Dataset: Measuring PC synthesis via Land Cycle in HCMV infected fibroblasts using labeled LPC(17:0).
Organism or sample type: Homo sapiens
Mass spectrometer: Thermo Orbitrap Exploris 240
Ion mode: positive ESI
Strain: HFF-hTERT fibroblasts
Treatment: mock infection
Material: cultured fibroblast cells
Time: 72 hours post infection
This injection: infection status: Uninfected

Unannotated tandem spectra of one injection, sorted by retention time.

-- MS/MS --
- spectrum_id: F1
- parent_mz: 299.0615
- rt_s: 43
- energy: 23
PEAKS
225.1274; 100 / 88.9021; 71
62.6503; 71 / 60.4493; 70

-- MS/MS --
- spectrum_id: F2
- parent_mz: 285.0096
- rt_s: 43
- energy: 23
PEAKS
202.0660; 100 / 228.9678; 86
163.0738; 46 / 67.9419; 41
107.9058; 40 / 151.1898; 38

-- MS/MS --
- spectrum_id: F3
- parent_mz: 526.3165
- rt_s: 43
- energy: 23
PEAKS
228.9607; 100 / 464.8057; 34
239.7577; 32 / 262.9701; 31

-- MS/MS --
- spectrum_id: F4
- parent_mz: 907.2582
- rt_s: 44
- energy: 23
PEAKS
202.0889; 100 / 429.0911; 79
408.9679; 59 / 252.2063; 58
380.2245; 57 / 355.0681; 57
895.0425; 55 / 168.8597; 54
264.2840; 53 / 394.8385; 52
129.9509; 51 / 126.1282; 48

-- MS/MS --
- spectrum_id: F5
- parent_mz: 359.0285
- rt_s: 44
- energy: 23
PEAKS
210.0811; 100 / 71.1347; 98
125.2363; 93 / 208.7065; 92
183.3456; 92 / 115.6553; 92
53.0125; 91 / 211.3946; 91
58.7534; 89 / 100.3695; 86
95.4049; 85 / 145.0562; 82
83.4349; 80

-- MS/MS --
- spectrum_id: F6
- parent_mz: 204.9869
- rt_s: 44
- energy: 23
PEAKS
204.9867; 100 / 88.9784; 18
190.0860; 9

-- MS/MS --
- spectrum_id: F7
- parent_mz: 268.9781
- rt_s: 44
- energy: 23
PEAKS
98.8188; 100 / 165.5721; 96
93.7046; 94 / 215.1772; 91
53.6396; 84 / 51.4137; 83
108.2896; 83 / 59.1274; 82
75.0708; 82 / 196.2946; 78

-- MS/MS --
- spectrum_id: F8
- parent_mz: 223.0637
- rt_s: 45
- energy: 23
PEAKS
223.0639; 100 / 202.0776; 87
203.0819; 20 / 81.0585; 19
67.0352; 15

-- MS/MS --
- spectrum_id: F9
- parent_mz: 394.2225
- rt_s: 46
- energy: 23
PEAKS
202.0776; 100 / 159.8076; 20
203.0811; 18 / 163.8186; 15

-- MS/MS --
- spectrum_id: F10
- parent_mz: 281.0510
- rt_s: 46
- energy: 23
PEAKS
202.0780; 100 / 281.0515; 69
228.9626; 36 / 88.9783; 20
73.9217; 17 / 82.0416; 16
88.9120; 16

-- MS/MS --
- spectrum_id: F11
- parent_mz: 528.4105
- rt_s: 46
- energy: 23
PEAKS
202.0782; 100 / 116.9293; 19
203.0802; 17 / 232.2290; 17

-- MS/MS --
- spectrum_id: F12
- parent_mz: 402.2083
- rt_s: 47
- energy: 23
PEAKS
202.0778; 100 / 228.9608; 53
53.0408; 19 / 167.1786; 16

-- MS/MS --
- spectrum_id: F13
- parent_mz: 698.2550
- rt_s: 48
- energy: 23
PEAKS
202.0778; 100 / 228.9601; 29
183.1128; 21 / 368.4543; 20
544.0035; 20 / 79.9035; 20
467.7003; 19 / 353.7628; 18

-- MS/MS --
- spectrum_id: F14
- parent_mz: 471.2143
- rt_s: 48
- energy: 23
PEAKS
471.2143; 100 / 202.0777; 82
228.9674; 28 / 209.8834; 15
66.0364; 15 / 98.9717; 13

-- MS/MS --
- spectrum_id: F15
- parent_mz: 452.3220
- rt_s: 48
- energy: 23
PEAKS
202.0779; 100 / 203.0823; 22
228.9640; 20 / 63.0356; 17

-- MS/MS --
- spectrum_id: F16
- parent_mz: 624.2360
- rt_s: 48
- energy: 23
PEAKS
228.9696; 100 / 464.1977; 93
157.1300; 92 / 568.4404; 87
510.0256; 85 / 499.2594; 83
66.0334; 81 / 67.9274; 78
135.0426; 77

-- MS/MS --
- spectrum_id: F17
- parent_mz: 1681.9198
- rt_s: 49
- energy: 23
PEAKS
1562.0389; 100 / 303.9737; 75
290.4219; 73 / 175.8068; 71
301.9088; 68 / 209.3872; 67
650.7902; 66 / 192.2496; 65
284.6436; 61

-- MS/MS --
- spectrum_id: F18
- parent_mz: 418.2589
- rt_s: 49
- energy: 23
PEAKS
228.9680; 100 / 88.9781; 73
212.2420; 62 / 185.9773; 58
98.1214; 54 / 108.0459; 51

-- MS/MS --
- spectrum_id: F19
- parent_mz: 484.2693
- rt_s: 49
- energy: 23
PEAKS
484.2757; 100 / 202.0657; 76
171.8605; 39 / 282.9328; 33
141.0444; 33 / 184.2221; 32

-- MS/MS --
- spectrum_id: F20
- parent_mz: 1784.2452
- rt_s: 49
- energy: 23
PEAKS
216.7546; 100 / 1523.3004; 93
1390.0179; 91 / 228.9602; 89
487.6838; 89 / 1148.4285; 85
333.8091; 80 / 353.5264; 79
1401.9135; 79 / 411.6391; 78
328.8549; 77 / 341.4232; 77

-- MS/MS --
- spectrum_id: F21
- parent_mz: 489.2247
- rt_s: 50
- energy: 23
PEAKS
489.2252; 100 / 370.7659; 6
210.1346; 6 / 228.9723; 6
116.9462; 5 / 67.0536; 5

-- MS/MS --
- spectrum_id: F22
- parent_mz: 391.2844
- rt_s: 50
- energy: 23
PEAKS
228.9662; 100 / 88.9783; 65
363.6510; 57 / 348.2836; 54
129.8481; 53 / 289.8290; 49

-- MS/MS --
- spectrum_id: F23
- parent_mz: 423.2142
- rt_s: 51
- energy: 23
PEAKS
423.2139; 100 / 228.9646; 10
287.3362; 6 / 290.7256; 6
191.1475; 6 / 62.8920; 6
86.9739; 6 / 116.9743; 5
309.2424; 5 / 324.3127; 5
394.7248; 5

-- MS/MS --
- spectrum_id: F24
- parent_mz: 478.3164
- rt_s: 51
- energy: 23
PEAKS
202.0657; 100 / 377.0349; 64
157.8264; 53 / 101.0487; 50
130.0346; 49

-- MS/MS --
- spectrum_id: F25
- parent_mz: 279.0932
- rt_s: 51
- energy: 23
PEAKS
279.0934; 100 / 59.2610; 6
73.0818; 5 / 57.1103; 5
213.5315; 5 / 103.6617; 5
63.8825; 5

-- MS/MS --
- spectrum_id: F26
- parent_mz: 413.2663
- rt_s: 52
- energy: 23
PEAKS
413.2652; 100 / 202.0658; 26
228.9663; 25 / 202.0891; 24
359.3392; 15 / 335.9790; 14
256.0717; 13 / 266.2889; 13

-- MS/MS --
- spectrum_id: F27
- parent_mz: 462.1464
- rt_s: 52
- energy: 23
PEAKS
228.9630; 100 / 202.0657; 52
379.9605; 40 / 404.3499; 32
51.9937; 31 / 231.1234; 29
306.0798; 29 / 93.8974; 28

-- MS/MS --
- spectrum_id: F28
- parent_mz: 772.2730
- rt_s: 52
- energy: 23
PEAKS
103.9952; 100 / 194.8163; 98
605.9619; 97 / 80.9481; 97
624.6407; 97 / 291.7225; 93
757.1078; 92 / 149.0166; 88
525.9323; 85 / 327.8268; 84
389.0013; 83 / 507.7575; 82

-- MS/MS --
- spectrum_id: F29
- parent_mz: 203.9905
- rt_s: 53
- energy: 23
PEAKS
203.9907; 100 / 46.9893; 14
92.9736; 13

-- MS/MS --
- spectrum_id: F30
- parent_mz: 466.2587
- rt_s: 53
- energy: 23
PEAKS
202.0890; 100 / 56.0329; 52
50.0329; 52 / 356.8828; 48

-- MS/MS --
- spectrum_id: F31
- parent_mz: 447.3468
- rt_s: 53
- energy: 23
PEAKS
429.1478; 100 / 147.8867; 83
113.1190; 77 / 88.9091; 76
324.1556; 74

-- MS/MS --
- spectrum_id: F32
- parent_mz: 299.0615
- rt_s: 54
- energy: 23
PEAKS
228.9617; 100 / 225.1284; 79
299.0616; 64 / 177.8750; 61
117.1531; 51 / 140.1642; 51
160.8255; 51 / 129.0262; 48
172.9071; 47

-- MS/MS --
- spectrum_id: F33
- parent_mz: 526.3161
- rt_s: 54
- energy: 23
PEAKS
228.9625; 100 / 202.0890; 27
88.9783; 18 / 390.3205; 16
281.7179; 15 / 273.8879; 14
57.0290; 14

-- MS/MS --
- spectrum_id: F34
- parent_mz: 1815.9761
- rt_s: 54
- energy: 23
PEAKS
202.0889; 100 / 1738.2001; 61
969.1573; 59 / 624.6290; 57
545.7307; 54 / 849.4213; 53
370.8346; 52 / 1343.8638; 51
200.8360; 50 / 870.4292; 49
755.7728; 49

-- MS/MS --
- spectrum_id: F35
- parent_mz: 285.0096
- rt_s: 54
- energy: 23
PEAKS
228.9624; 100 / 77.9200; 54
66.0695; 53 / 95.1131; 45

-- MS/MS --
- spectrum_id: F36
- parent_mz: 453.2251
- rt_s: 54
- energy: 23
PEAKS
453.2242; 100 / 203.0709; 26
77.9669; 24 / 338.1820; 24
76.1092; 24 / 136.0973; 24
123.1352; 23 / 56.9066; 23
202.9457; 23 / 94.0215; 22
88.9187; 22 / 336.8755; 20
120.1555; 20

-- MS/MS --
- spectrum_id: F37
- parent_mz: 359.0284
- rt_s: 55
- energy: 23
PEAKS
222.1770; 100 / 112.9764; 91
228.9700; 84 / 129.1177; 80

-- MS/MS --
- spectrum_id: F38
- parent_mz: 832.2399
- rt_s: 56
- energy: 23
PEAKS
355.0699; 100 / 299.0617; 27
221.0849; 21 / 415.0370; 13
359.0283; 12 / 429.0880; 11
239.0945; 10 / 281.0500; 10
126.8822; 9 / 606.2059; 9
107.9669; 8

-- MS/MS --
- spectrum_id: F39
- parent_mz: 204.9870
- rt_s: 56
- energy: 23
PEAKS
204.9868; 100 / 88.9782; 15
202.0658; 15 / 176.9921; 10
97.9138; 8

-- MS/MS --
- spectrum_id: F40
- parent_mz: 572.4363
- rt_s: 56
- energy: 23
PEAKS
228.9638; 100 / 238.0363; 38
261.3759; 35 / 144.6306; 32
163.6997; 31 / 166.2811; 29
124.6705; 29 / 119.4798; 28
235.2898; 28
